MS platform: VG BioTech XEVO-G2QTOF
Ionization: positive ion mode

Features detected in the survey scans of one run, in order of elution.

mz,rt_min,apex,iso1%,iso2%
607.144,6.84,2.1e2,-,-
510.178,6.84,2.0e2,-,-
634.299,6.84,1.1e2,-,-
175.148,6.84,1.1e2,-,-
295.226,6.84,3.9e2,-,-
186.958,6.84,2.1e2,-,-
211.166,6.84,1.3e2,-,-
491.168,6.84,1.2e2,-,-
369.202,6.85,1.8e2,-,-
614.267,6.85,1.2e2,-,-
171.994,6.85,1.2e2,-,-
111.523,6.87,2.1e2,-,-
139.987,6.87,1.4e2,-,-
89.506,6.87,1.4e2,-,-
154.990,6.87,1.4e2,-,-
130.005,6.87,1.3e2,-,-
277.210,6.87,1.2e2,-,-
607.156,6.88,2.8e2,-,-
579.172,6.88,1.7e2,-,-
251.135,6.88,1.4e2,-,-
609.164,6.89,1.5e2,-,-
171.140,6.89,1.5e2,-,-
190.955,6.89,1.5e2,-,-
1105.472,6.89,1.5e2,-,-
504.295,6.89,1.4e2,-,-
169.086,6.89,2.0e2,-,-
169.975,6.89,1.2e2,-,-
950.456,6.89,1.2e2,-,-
618.308,6.89,1.9e2,-,-
147.077,6.89,1.6e2,-,-
139.988,6.90,2.0e2,-,-
195.993,6.90,1.8e2,-,-
184.979,6.90,1.1e2,-,-
690.366,6.91,2.2e2,-,-
293.209,6.91,1.7e2,-,-
169.083,6.91,1.5e2,-,-
671.339,6.91,4.1e2,-,-
141.982,6.91,1.4e2,-,-
653.344,6.91,1.3e2,-,-
186.961,6.91,1.2e2,-,-
